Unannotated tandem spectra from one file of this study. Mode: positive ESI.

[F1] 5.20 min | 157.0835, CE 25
strong (>30%): 157.0836 125.0025 115.9641 111.9685 106.9920 92.9482 74.9376
medium (5-30%): 138.0914 133.9744 131.9742 130.0652 129.9789 129.0699 128.1070 126.0913 114.0913 114.0662 114.0551 113.9637 112.9761 112.0756 110.0964 110.0714 110.0601 97.0077 90.9477 86.0964 86.0601 84.0808 84.0444 72.9372 70.0652 69.0699 56.9649 55.0543 53.9391

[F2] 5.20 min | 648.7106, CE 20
strong (>30%): 648.7100
medium (5-30%): 645.3089
weak (<5%): 645.9088 645.7081 645.5090 645.1082 599.0909 598.8910 135.0004 129.0997 80.9453

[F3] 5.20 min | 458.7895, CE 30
strong (>30%): 215.1390 197.1284 172.0968 154.0862
medium (5-30%): 458.7898 440.2862 385.2442 373.2444 367.2337 342.2024 336.7179 327.7127 288.1917 270.1812 263.1600 245.1495 214.1549 173.1002 171.1127
weak (<5%): 449.7843 413.2584 364.7305 364.2395 306.2032 216.1423 196.1445 155.0896 118.0862 102.0913

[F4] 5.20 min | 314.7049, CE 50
strong (>30%): 154.0862
medium (5-30%): 197.1285 196.1445 184.1206 171.1127 155.0895 153.1022 126.0913 110.0965 110.0601 100.0758 99.0679 82.0652
weak (<5%): 214.1551 172.0968 136.0757 118.0862 74.0601

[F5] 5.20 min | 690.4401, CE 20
strong (>30%): 690.4397 476.3079 385.2445 306.2024
medium (5-30%): 386.2477 215.1390
weak (<5%): 477.3112

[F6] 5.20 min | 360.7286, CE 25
strong (>30%): 351.7233 269.1733 267.1722 184.1205 172.0968 171.1128 166.1073 154.0862
medium (5-30%): 360.7278 352.2251 330.7038 330.2021 327.1126 278.1786 275.1840 232.1656 214.1549 197.1285 196.1444 173.1001 155.0895
weak (<5%): 343.1076 342.2018 319.1861 260.1684 245.1498 215.1392 182.1196 167.1107 153.1023 62.0601

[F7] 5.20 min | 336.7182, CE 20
strong (>30%): 336.7180 327.7128 172.0968
medium (5-30%): 328.2148 306.1911 264.1811 243.1617 215.1390 197.1285 173.1002 170.1232 154.0863
weak (<5%): 328.7165 318.7072 306.6937 290.6945 287.2078 255.1759 62.0601

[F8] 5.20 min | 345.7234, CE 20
strong (>30%): 345.7235 336.7184 315.1972 252.1670 215.1392 172.0969 154.0864
medium (5-30%): 337.7212 337.2200 315.6988 306.6946 306.2031 306.1914 305.2185 288.1920 251.1737 243.1620 221.1391 216.1428 214.1552 197.1286 173.1003 62.0602
weak (<5%): 342.2025 327.7129 316.1999 260.1788 171.1129 155.0896

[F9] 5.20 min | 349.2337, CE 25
strong (>30%): 340.2285 255.1758 172.0967 171.1128 170.1231 154.0862
medium (5-30%): 349.2336 340.7303 318.7072 273.0502 255.0400 232.1656 215.1391 214.1550 197.1285
weak (<5%): 205.0021 196.1446 186.9914 184.1206 173.1003 155.0894

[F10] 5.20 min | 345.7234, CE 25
strong (>30%): 221.1392 215.1392 197.1286 172.0969 154.0864
medium (5-30%): 336.7185 331.2342 315.1970 306.2027 305.2186 288.1920 252.1670 243.1621 216.1428 214.1553 196.1447 171.1130 155.0896 62.0602
weak (<5%): 345.7237 342.2025 337.2202 315.6987 270.1814 251.1739 245.1498 173.1003 144.1020

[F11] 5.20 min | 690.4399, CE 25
strong (>30%): 476.3080 385.2446 306.2024 215.1390
medium (5-30%): 690.4398 477.3111 386.2477 367.2339 232.1656 154.0862
weak (<5%): 197.1284

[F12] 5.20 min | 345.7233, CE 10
strong (>30%): 345.7237
medium (5-30%): 336.7187
weak (<5%): 337.7216 337.2202 315.6987 315.1973 215.1392 172.0970

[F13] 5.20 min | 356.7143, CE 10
strong (>30%): 356.7143
weak (<5%): 215.1391

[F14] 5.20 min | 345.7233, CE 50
strong (>30%): 197.1287 154.0864
medium (5-30%): 215.1392 196.1448 172.0970 155.0896 153.1026 126.0915 118.0864 110.0966 110.0602 82.0652
weak (<5%): 144.1021 99.0680 62.0602

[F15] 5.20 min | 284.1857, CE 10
strong (>30%): 284.1855
weak (<5%): 284.2945 283.2252

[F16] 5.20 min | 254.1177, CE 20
strong (>30%): 254.1175
weak (<5%): 249.9091 232.0265 231.9332 231.8990 230.9574 213.9226 213.1235 209.1284 208.0758 150.0911 130.0498 95.0855 90.9766 87.0440 84.9598 80.9479

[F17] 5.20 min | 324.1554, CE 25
strong (>30%): 324.1553
medium (5-30%): 187.1077 154.0862
weak (<5%): 306.1446 280.1657 221.1388 208.1080 197.1285 196.1445 184.1206 172.0968 171.1129 169.0971 164.1182 163.0866 153.1021 138.0549 137.1072 71.0604

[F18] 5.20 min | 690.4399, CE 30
strong (>30%): 476.3080 385.2447 306.2025 215.1391 154.0862
medium (5-30%): 386.2479 367.2341 232.1656 214.1552 197.1285 171.1128
weak (<5%): 690.4402 477.3114 216.1426 196.1445 172.0968

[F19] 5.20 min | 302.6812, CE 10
strong (>30%): 302.6811
medium (5-30%): 294.1775 293.6759 230.1442 221.1389 172.0968
weak (<5%): 297.9212 284.8904 279.9114 274.9055 256.9345 256.8949 212.1336 154.0860

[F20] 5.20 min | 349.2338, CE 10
strong (>30%): 349.2340
medium (5-30%): 340.2287
weak (<5%): 340.7303 330.8825 318.7075 302.9007 284.8903 172.0968

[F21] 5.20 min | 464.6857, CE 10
strong (>30%): 464.6854
weak (<5%): 459.1717 456.6744 456.1745 455.6802 427.1690 346.0872 341.1562 231.0598

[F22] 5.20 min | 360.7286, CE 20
strong (>30%): 360.7286 351.7234 330.2023 267.1722 172.0968 166.1074
medium (5-30%): 352.2251 330.7039 278.1787 269.1734 184.1207 171.1128 154.0863
weak (<5%): 352.7267 344.1390 327.1126 275.1839 232.1657 214.1550 173.1002

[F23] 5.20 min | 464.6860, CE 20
strong (>30%): 346.0874 341.1562 231.0600 203.0649 185.0542 88.0375
medium (5-30%): 464.6855 459.1721 456.1739 455.6803 453.1699 452.1884 447.1679 431.1770 413.1664 347.0908 328.0764 267.1081 232.0638 204.0968 86.0946
weak (<5%): 456.6757 447.6678 438.1618 427.1702 412.1643 407.1719 349.6580 342.1591 324.1293 274.1027 204.0683 187.0700 171.1362 159.0748 80.9459

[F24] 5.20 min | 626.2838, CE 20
strong (>30%): 626.2830
medium (5-30%): 568.7505 553.2609
weak (<5%): 617.7794 617.2776 590.7660 569.2534 554.2640 540.7433 540.2397 484.2172 483.7162 383.1917 286.1382 135.0006 116.0680 80.9453

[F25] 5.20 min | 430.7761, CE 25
strong (>30%): 430.7762 215.1390 172.0968
medium (5-30%): 422.2633 421.7708 384.2608 367.2332 345.7331 345.2313 336.7179 332.9199 306.2025 299.6998 278.1787 263.1602 216.1426 197.1285 154.0863
weak (<5%): 422.7649 400.2492 350.9309 342.2020 337.2194 323.7100 315.1965 314.9092 307.2059 300.2014 288.9302 232.1657 197.0056 173.1002 171.1129

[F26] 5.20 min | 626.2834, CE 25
strong (>30%): 626.2830 553.2610 483.7166 383.1915 286.1384
medium (5-30%): 617.2776 591.2662 590.7651 569.2529 568.7519 554.2640 540.7422 540.2407 484.2177 448.1978 435.1898 384.1945 185.0901 116.0686 70.0630
weak (<5%): 617.7790 533.2312 504.7219 474.7128 469.7182 448.6986 440.2130 438.1971 287.1417 268.1276 171.0744 157.0950 135.0006 86.0576 80.9454

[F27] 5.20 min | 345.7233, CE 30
strong (>30%): 215.1392 197.1287 172.0969 154.0864
medium (5-30%): 331.2342 306.2034 305.2186 288.1921 270.1814 252.1673 243.1623 221.1392 214.1553 196.1447 171.1129 155.0896 62.0601
weak (<5%): 245.1497 216.1428 158.1091 144.1020 118.0864 110.0965

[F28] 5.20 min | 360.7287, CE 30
strong (>30%): 184.1206 172.0968 166.1074 154.0862
medium (5-30%): 269.1734 267.1724 214.1550 197.1284 196.1445 171.1128 155.0895
weak (<5%): 360.7266 327.1123 215.1390 192.1231 173.1001 167.1109 153.1022 148.0970 144.1020

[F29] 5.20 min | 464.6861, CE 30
strong (>30%): 346.0875 341.1562 267.1078 231.0599 203.0649 185.0543 110.0695 88.0375
medium (5-30%): 453.1709 452.1887 435.1623 395.1672 380.1927 328.0770 324.1298 306.1186 274.1023 266.1237 249.0972 204.0966 201.1218 187.0699 186.0858 186.0579 159.0748 143.0435 86.0946 80.9460
weak (<5%): 413.1659 377.1546 342.1594 232.0633 221.1023 141.0642 101.0691 84.0425

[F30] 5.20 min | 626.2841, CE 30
strong (>30%): 553.2609 483.7163 448.1981 383.1914 286.1383 116.0685 70.0629
medium (5-30%): 626.2813 591.2662 590.7645 569.2525 568.7516 559.7475 554.2641 540.7420 540.2411 533.2327 504.7223 484.2184 474.7106 469.7195 455.2063 448.6988 438.1968 435.6930 435.1907 384.1950 287.1414 268.1274 185.0900 173.0900 171.0744 157.0950 135.0007 86.0579 80.9455

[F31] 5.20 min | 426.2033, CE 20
strong (>30%): 397.1917 185.0922 157.0973 86.0967 70.0654
medium (5-30%): 426.2026 408.1409 397.8602 332.6634 298.1761 246.1563 224.0666 211.1442 186.0957 183.1492 158.1007 60.0447
weak (<5%): 375.8599 280.1659

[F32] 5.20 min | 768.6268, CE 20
strong (>30%): 566.2179 188.0888 170.0781
medium (5-30%): 608.2281 567.2214 548.2070 421.1432 405.1484 379.1328 361.1218 218.0631 189.0922 162.0730 144.0624 128.0674 126.0518
weak (<5%): 549.2106 423.1588 204.0837 171.0817 168.0624 138.0518

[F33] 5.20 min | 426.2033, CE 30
strong (>30%): 157.0973 70.0654
medium (5-30%): 246.1562 224.0666 185.0922 183.1493 86.0967 60.0447
weak (<5%): 422.6989 211.1444 187.0714 71.0688

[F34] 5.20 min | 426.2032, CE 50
strong (>30%): 70.0653
medium (5-30%): 159.0765 157.0972 141.0659 112.0871 102.0551 86.0966 84.0446 60.0446
weak (<5%): 246.1561 224.0665 187.0713 183.1493 180.0767 175.1190 100.0871 95.0605 87.0793 71.0687

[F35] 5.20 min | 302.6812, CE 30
strong (>30%): 270.1812 172.0968 154.0863
medium (5-30%): 300.0879 288.1917 285.1020 274.9054 271.1843 261.1023 259.1232 257.1078 256.8954 252.1707 212.1339 197.1285 190.0974 173.1001 171.1131 164.9845 155.0897 143.1178 111.0442 101.0597
weak (<5%): 262.1766 260.0731 221.9446 221.1392 186.9918 149.1037 129.0544 102.0914 100.0757 72.0808 55.0542

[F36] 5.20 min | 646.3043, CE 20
strong (>30%): 646.3038 500.2349 482.2244 404.1775 371.1925 353.1820 258.1086 101.0712
medium (5-30%): 628.2937 557.2566 539.2458 501.2382 472.2403 399.1875 387.1503 386.1671 372.1959 369.1406 354.1856 325.1871 315.1300 298.1035 276.1192 243.1341 242.1501 241.0821 225.1236 215.1392 147.0767
weak (<5%): 610.2825 405.1805 259.1117 197.1286 129.0660 90.0551 84.0447

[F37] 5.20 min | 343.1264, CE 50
strong (>30%): 269.1070 110.0712 85.0284 56.9648
medium (5-30%): 282.1146 256.0992 220.9642 210.9212 202.9538 198.9201 194.9489 192.9105 181.0735 176.9381 158.9275 148.9432 146.9961 134.9962 130.9325 130.0648 86.0962 84.9596 84.0806 84.0441 83.0601 81.0698 80.9476 79.0541 72.0807 70.0650 69.0697 67.0541 62.9816 57.0698 57.0335 55.0541

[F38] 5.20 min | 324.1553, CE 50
strong (>30%): 138.0550 94.0288
medium (5-30%): 187.1078 169.0971 163.0866 154.0862 139.0582 137.1073 121.0760 120.0807 120.0444 110.0601 97.0760 94.0652 82.0652 71.0605 71.0492
weak (<5%): 164.1182 153.1022 126.0913 123.0916 108.0808 99.0441

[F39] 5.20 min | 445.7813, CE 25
strong (>30%): 445.7813 400.2498 342.2020 172.0967 154.0862
medium (5-30%): 437.2727 436.7763 433.2655 400.7512 373.2443 367.2335 352.2246 351.7228 343.2055 288.1915 215.1389 197.1282 171.1127
weak (<5%): 437.7753 434.2685 415.2552 391.2456 381.7580 373.7454 364.2391 359.0283 342.7174 324.1915 305.2185 275.1843 263.1599 245.1493 189.1233 173.1001 155.0894 118.0859

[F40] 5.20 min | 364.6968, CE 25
strong (>30%): 364.6970
medium (5-30%): 355.6918
weak (<5%): 356.1932 327.6784 279.1523 270.1814 269.1734 184.1207 173.1284 172.0969 171.1128 154.0863

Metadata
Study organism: Homo sapiens
Title: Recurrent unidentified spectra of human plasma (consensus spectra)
